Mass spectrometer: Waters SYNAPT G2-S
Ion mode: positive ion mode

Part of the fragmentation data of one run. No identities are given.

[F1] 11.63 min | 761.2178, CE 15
mz_values = { 126.113, 147.066, 148.064, 207.032, 221.085, 222.084, 223.082, 267.001, 281.050, 282.049, 283.048, 284.046, 284.057, 326.964, 328.960, 341.019, 342.015, 342.024, 343.015, 344.018, 355.074, 356.070, 357.069, 415.036, 417.026, 417.033, 579.477, 761.216 };
intensity_values = { 11, 43, 10, 29, 21, 19, 12, 10, 100, 33, 82, 14, 11, 22, 12, 31, 23, 11, 51, 14, 10, 17, 12, 12, 12, 17, 10, 46 };

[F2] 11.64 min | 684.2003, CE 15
mz_values = { 147.065, 149.044, 207.032, 208.034, 221.084, 222.086, 223.063, 266.999, 267.998, 281.052, 282.053, 324.985, 341.017, 342.011, 342.019, 343.014, 355.069, 356.066, 356.076, 357.069, 359.026, 400.981, 401.983, 429.086, 430.088, 431.086, 610.126, 684.203 };
intensity_values = { 20, 14, 36, 8, 39, 11, 6, 36, 6, 29, 6, 13, 100, 6, 20, 26, 54, 8, 5, 8, 5, 15, 5, 56, 27, 10, 5, 13 };

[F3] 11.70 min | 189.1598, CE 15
mz_values = { 101.959, 106.058, 110.890, 112.071, 116.117, 118.953, 127.002, 129.014, 130.085, 131.073, 131.090, 134.863, 137.126, 141.917, 143.113, 143.184, 144.137, 144.141, 145.031, 145.944, 146.069, 155.927, 160.130, 161.047, 162.089, 166.204, 184.092, 189.158 };
intensity_values = { 16, 23, 11, 9, 18, 13, 9, 13, 100, 24, 18, 35, 9, 32, 21, 15, 20, 29, 16, 11, 10, 27, 10, 9, 13, 12, 10, 16 };

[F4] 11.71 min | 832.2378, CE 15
mz_values = { 147.066, 149.046, 207.033, 208.034, 221.085, 222.086, 266.999, 268.000, 281.051, 282.051, 283.049, 326.958, 326.966, 328.963, 341.017, 341.025, 342.022, 355.069, 356.071, 357.066, 357.076, 400.981, 415.035, 416.034, 429.087, 430.091, 503.108, 832.240 };
intensity_values = { 14, 5, 20, 4, 49, 7, 28, 5, 56, 21, 8, 4, 8, 4, 16, 4, 3, 100, 29, 16, 3, 4, 16, 8, 9, 6, 6, 16 };

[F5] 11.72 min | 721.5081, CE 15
mz_values = { 193.111, 202.089, 293.100, 304.176, 317.127, 318.143, 328.713, 391.210, 410.160, 424.302, 453.257, 473.310, 504.115, 520.236, 526.613, 534.796, 550.745, 571.352, 576.628, 628.400, 639.656, 679.464, 684.572, 691.392, 706.867, 712.148, 715.020, 715.358 };
intensity_values = { 42, 41, 53, 48, 41, 42, 47, 38, 36, 36, 53, 54, 44, 45, 74, 38, 52, 66, 38, 100, 79, 40, 72, 61, 86, 55, 82, 59 };

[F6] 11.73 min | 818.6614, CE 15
mz_values = { 182.093, 215.120, 233.161, 237.130, 395.202, 402.670, 415.034, 507.116, 528.243, 530.269, 549.480, 560.229, 560.808, 563.305, 602.269, 652.369, 661.365, 672.835, 685.334, 699.131, 714.166, 751.660, 777.067, 777.692, 795.132, 799.829, 812.379, 817.007 };
intensity_values = { 41, 41, 39, 37, 44, 40, 53, 38, 53, 53, 68, 63, 40, 38, 67, 44, 62, 39, 100, 51, 47, 42, 77, 43, 66, 60, 38, 48 };

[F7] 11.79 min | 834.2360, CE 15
mz_values = { 147.065, 207.033, 221.084, 222.086, 266.999, 267.993, 268.993, 281.051, 282.048, 282.053, 283.047, 326.967, 341.017, 342.018, 343.014, 355.070, 356.067, 356.075, 357.067, 358.070, 415.034, 416.036, 417.025, 765.853, 807.058, 818.116, 831.085, 834.229 };
intensity_values = { 35, 29, 68, 14, 38, 9, 9, 65, 17, 27, 12, 13, 22, 24, 17, 100, 59, 16, 62, 11, 23, 9, 17, 9, 8, 7, 8, 31 };

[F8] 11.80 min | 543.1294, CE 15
mz_values = { 115.088, 129.102, 170.127, 171.148, 204.088, 209.113, 215.115, 256.169, 272.126, 283.135, 283.147, 285.162, 306.168, 313.196, 335.174, 396.220, 400.187, 401.235, 402.981, 424.210, 479.704, 483.112, 493.283, 506.771, 511.422, 527.154, 540.218, 543.129 };
intensity_values = { 5, 5, 4, 5, 4, 6, 4, 3, 5, 5, 5, 3, 4, 4, 5, 5, 4, 8, 4, 4, 5, 4, 4, 4, 4, 6, 5, 100 };

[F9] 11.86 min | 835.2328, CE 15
mz_values = { 147.066, 207.030, 207.035, 221.085, 222.084, 223.080, 266.995, 267.002, 268.001, 268.998, 281.051, 282.052, 283.055, 328.963, 341.018, 343.016, 355.069, 356.068, 357.067, 358.065, 417.036, 429.088, 431.087, 505.109, 668.407, 799.419, 821.430, 835.240 };
intensity_values = { 20, 26, 19, 65, 18, 27, 24, 33, 24, 27, 100, 19, 20, 19, 27, 40, 70, 63, 91, 20, 19, 15, 15, 15, 15, 14, 15, 18 };

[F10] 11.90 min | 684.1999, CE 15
mz_values = { 147.066, 149.045, 207.032, 208.032, 221.085, 221.191, 222.083, 225.045, 266.998, 281.051, 282.052, 315.077, 324.989, 341.015, 341.024, 342.017, 343.013, 355.068, 356.069, 357.067, 400.981, 429.087, 430.087, 431.082, 459.128, 557.109, 588.177, 684.195 };
intensity_values = { 20, 8, 25, 9, 31, 7, 11, 7, 28, 27, 8, 9, 8, 100, 26, 41, 22, 45, 12, 10, 8, 62, 29, 10, 7, 10, 7, 8 };

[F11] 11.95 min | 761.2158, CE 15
mz_values = { 147.066, 148.067, 149.062, 207.033, 221.084, 222.089, 223.081, 266.999, 268.996, 281.050, 282.051, 283.046, 283.053, 284.049, 324.987, 328.963, 341.016, 342.023, 343.015, 344.014, 356.071, 357.064, 416.041, 417.026, 430.086, 505.103, 506.106, 699.012 };
intensity_values = { 46, 27, 17, 20, 30, 28, 25, 20, 24, 100, 69, 47, 33, 42, 26, 26, 42, 17, 60, 22, 26, 26, 16, 19, 19, 37, 21, 23 };

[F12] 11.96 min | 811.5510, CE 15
mz_values = { 115.087, 120.081, 129.102, 140.070, 147.080, 159.092, 214.065, 279.168, 336.853, 388.022, 394.214, 427.216, 428.232, 547.677, 553.215, 611.817, 622.225, 635.309, 635.786, 644.828, 671.908, 683.158, 695.704, 743.690, 775.398, 781.722, 804.859, 807.568 };
intensity_values = { 50, 86, 57, 50, 71, 70, 51, 47, 58, 47, 49, 55, 47, 50, 72, 58, 53, 49, 57, 68, 59, 93, 53, 51, 100, 48, 47, 53 };

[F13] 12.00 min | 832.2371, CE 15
mz_values = { 147.065, 149.045, 207.031, 221.084, 222.083, 223.080, 266.998, 268.000, 281.051, 282.048, 282.055, 283.046, 299.062, 326.966, 341.017, 342.014, 343.016, 355.069, 356.071, 357.065, 357.075, 400.981, 415.035, 417.032, 429.087, 430.088, 503.100, 832.236 };
intensity_values = { 15, 6, 14, 44, 5, 5, 25, 8, 63, 11, 10, 5, 4, 4, 25, 4, 9, 100, 30, 13, 4, 8, 8, 5, 11, 5, 4, 21 };

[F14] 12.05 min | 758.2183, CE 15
mz_values = { 147.066, 148.065, 149.044, 207.032, 208.033, 221.084, 222.086, 266.999, 267.996, 281.050, 282.045, 282.051, 283.049, 299.064, 326.965, 327.964, 341.016, 342.018, 343.015, 355.068, 359.032, 415.036, 416.038, 429.087, 430.086, 503.105, 504.105, 758.218 };
intensity_values = { 33, 4, 8, 22, 4, 27, 7, 11, 4, 100, 5, 17, 17, 6, 14, 4, 43, 15, 9, 20, 5, 18, 7, 15, 8, 12, 7, 11 };

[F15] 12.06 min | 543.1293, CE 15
mz_values = { 114.055, 126.087, 129.104, 136.064, 150.055, 176.127, 183.109, 192.072, 204.085, 256.050, 264.139, 282.184, 294.142, 328.255, 369.652, 438.403, 440.279, 465.255, 482.201, 493.692, 498.294, 499.250, 500.409, 501.270, 521.188, 526.261, 538.887, 543.129 };
intensity_values = { 2, 3, 4, 4, 3, 3, 3, 3, 4, 3, 3, 3, 3, 3, 3, 3, 3, 3, 3, 3, 4, 3, 3, 3, 3, 3, 4, 100 };

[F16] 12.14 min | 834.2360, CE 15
mz_values = { 147.066, 207.033, 208.034, 221.084, 223.083, 266.998, 268.003, 269.001, 281.051, 282.051, 283.046, 284.044, 326.966, 328.965, 341.018, 342.020, 343.020, 355.070, 356.071, 357.069, 358.062, 358.074, 431.092, 504.109, 772.195, 808.246, 815.680, 834.240 };
intensity_values = { 19, 16, 7, 52, 18, 36, 17, 9, 79, 34, 17, 9, 20, 8, 36, 13, 8, 100, 71, 57, 13, 10, 8, 8, 8, 7, 7, 11 };

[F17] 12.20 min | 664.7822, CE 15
mz_values = { 142.091, 147.091, 148.096, 150.076, 157.893, 162.074, 261.128, 344.791, 359.098, 359.106, 360.098, 418.228, 437.146, 437.156, 438.154, 439.142, 439.204, 456.723, 457.221, 495.264, 496.267, 566.188, 567.197, 619.653, 629.729, 631.142, 635.764, 636.267 };
intensity_values = { 9, 100, 9, 7, 7, 7, 6, 7, 16, 13, 7, 7, 15, 13, 18, 8, 13, 10, 6, 11, 6, 16, 6, 7, 8, 6, 24, 18 };

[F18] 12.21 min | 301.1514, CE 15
mz_values = { 104.107, 105.110, 108.057, 112.113, 113.113, 116.074, 118.085, 124.999, 129.098, 132.078, 153.103, 158.153, 166.061, 166.067, 175.120, 184.074, 185.075, 189.127, 195.113, 209.088, 212.088, 212.232, 212.238, 213.240, 226.158, 233.133, 242.076, 246.152 };
intensity_values = { 65, 14, 6, 5, 4, 4, 6, 33, 9, 5, 4, 4, 10, 4, 9, 41, 5, 4, 5, 4, 4, 25, 100, 9, 6, 4, 13, 4 };

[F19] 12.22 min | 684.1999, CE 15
mz_values = { 127.088, 147.065, 149.044, 172.107, 207.033, 208.033, 221.084, 222.087, 266.999, 268.000, 268.993, 281.051, 282.052, 324.986, 326.983, 341.018, 342.018, 343.014, 355.069, 356.071, 357.066, 400.984, 429.087, 430.090, 431.087, 551.258, 661.342, 684.192 };
intensity_values = { 5, 13, 7, 6, 27, 8, 29, 16, 13, 10, 7, 15, 6, 9, 5, 100, 17, 9, 31, 6, 8, 6, 54, 18, 11, 6, 5, 6 };

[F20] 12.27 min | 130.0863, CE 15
mz_values = { 101.016, 101.937, 102.996, 103.033, 103.090, 106.105, 106.996, 107.005, 107.948, 108.088, 109.096, 109.979, 112.855, 112.986, 113.064, 116.096, 116.151, 119.108, 122.118, 122.911, 122.970, 125.030, 126.902, 130.087 };
intensity_values = { 15, 12, 46, 100, 83, 25, 19, 28, 15, 20, 42, 14, 40, 15, 15, 19, 83, 71, 43, 58, 15, 14, 24, 98 };

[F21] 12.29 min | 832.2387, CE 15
mz_values = { 147.067, 207.029, 207.035, 221.084, 222.086, 225.043, 266.998, 281.051, 282.051, 282.057, 283.046, 326.966, 327.966, 341.017, 342.018, 342.028, 355.070, 356.069, 357.063, 357.072, 358.066, 400.981, 415.036, 416.030, 429.084, 430.087, 827.639, 832.234 };
intensity_values = { 15, 10, 6, 43, 12, 5, 27, 78, 15, 6, 5, 11, 5, 22, 10, 6, 100, 38, 9, 6, 5, 11, 19, 6, 12, 7, 6, 18 };

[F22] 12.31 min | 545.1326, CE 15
mz_values = { 112.088, 129.101, 136.063, 182.070, 185.096, 187.064, 191.120, 212.140, 216.991, 222.123, 263.142, 285.079, 291.227, 293.101, 312.047, 312.056, 327.099, 334.032, 389.471, 392.164, 394.933, 486.122, 516.170, 524.942, 527.260, 536.075, 545.127, 545.139 };
intensity_values = { 15, 14, 36, 14, 16, 15, 18, 16, 17, 13, 16, 17, 13, 21, 13, 16, 12, 23, 22, 14, 13, 13, 13, 18, 13, 19, 100, 95 };

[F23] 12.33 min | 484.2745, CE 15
mz_values = { 123.109, 126.093, 128.105, 144.102, 185.097, 197.103, 198.094, 240.171, 241.156, 241.171, 278.184, 306.180, 324.186, 351.238, 352.240, 358.691, 369.249, 370.246, 370.258, 394.277, 411.217, 417.275, 417.283, 441.109, 484.275 };
intensity_values = { 1, 1, 2, 1, 1, 1, 1, 7, 2, 1, 1, 1, 1, 25, 5, 1, 9, 2, 2, 1, 1, 1, 1, 1, 100 };

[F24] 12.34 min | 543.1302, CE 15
mz_values = { 120.079, 127.086, 129.101, 130.054, 153.062, 167.874, 181.060, 183.117, 209.132, 213.071, 215.129, 244.164, 256.139, 264.172, 270.158, 303.054, 312.171, 354.715, 358.212, 400.243, 414.272, 428.255, 469.235, 476.242, 501.596, 502.347, 529.806, 543.131 };
intensity_values = { 4, 3, 3, 3, 2, 4, 3, 2, 2, 3, 2, 2, 2, 2, 3, 3, 3, 3, 2, 4, 3, 2, 3, 4, 4, 3, 3, 100 };

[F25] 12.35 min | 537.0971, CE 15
mz_values = { 130.050, 131.053, 136.062, 137.066, 139.087, 142.085, 162.092, 177.033, 231.041, 231.048, 261.131, 281.052, 282.048, 293.097, 312.049, 312.055, 406.942, 410.025, 428.038, 437.152, 439.143, 491.158, 508.001 };
intensity_values = { 6, 4, 100, 7, 7, 3, 5, 6, 7, 4, 4, 6, 4, 12, 8, 6, 3, 8, 5, 25, 5, 3, 8 };

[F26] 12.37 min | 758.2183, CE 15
mz_values = { 147.066, 149.044, 184.072, 207.031, 221.085, 266.995, 267.003, 281.051, 282.051, 283.047, 299.061, 324.984, 325.989, 326.964, 327.962, 341.016, 342.017, 343.013, 343.023, 355.069, 356.068, 415.033, 416.036, 429.086, 429.095, 503.104, 505.103, 758.221 };
intensity_values = { 25, 9, 6, 21, 23, 6, 4, 100, 32, 19, 4, 6, 4, 18, 6, 50, 14, 7, 5, 17, 5, 12, 4, 13, 4, 16, 8, 11 };

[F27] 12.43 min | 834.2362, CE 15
mz_values = { 147.064, 147.069, 148.069, 207.032, 208.033, 209.028, 221.084, 222.083, 223.080, 266.995, 267.002, 268.001, 281.052, 282.051, 283.050, 326.961, 341.018, 342.013, 342.022, 355.069, 356.069, 357.065, 400.990, 415.035, 417.037, 429.090, 714.178, 834.239 };
intensity_values = { 11, 9, 12, 20, 14, 15, 55, 15, 13, 14, 18, 17, 74, 39, 20, 11, 31, 9, 19, 100, 86, 47, 10, 12, 11, 14, 9, 28 };

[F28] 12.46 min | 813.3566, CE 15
mz_values = { 110.070, 120.080, 129.101, 184.073, 197.127, 217.143, 394.139, 417.326, 428.221, 465.201, 584.332, 590.819, 646.327, 666.357, 707.703, 720.600, 720.791, 721.780, 722.135, 741.424, 764.806, 779.671, 783.159, 783.624, 800.193, 803.191, 805.389, 813.353 };
intensity_values = { 34, 81, 79, 80, 39, 35, 36, 48, 51, 34, 33, 47, 35, 42, 39, 43, 37, 59, 100, 33, 45, 37, 33, 43, 37, 50, 42, 43 };

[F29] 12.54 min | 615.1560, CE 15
mz_values = { 130.050, 131.045, 153.066, 177.033, 179.030, 179.048, 181.060, 185.037, 186.040, 187.034, 199.071, 231.043, 232.046, 233.039, 235.020, 236.023, 237.017, 267.027, 288.064, 355.073, 356.075, 357.071, 358.073, 409.084, 410.087, 411.080, 485.117, 615.157 };
intensity_values = { 19, 28, 9, 29, 8, 6, 10, 24, 11, 9, 13, 100, 42, 43, 13, 11, 14, 7, 10, 25, 29, 45, 8, 6, 6, 11, 8, 11 };

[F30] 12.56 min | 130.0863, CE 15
mz_values = { 105.644, 106.064, 130.088 };
intensity_values = { 44, 34, 100 };
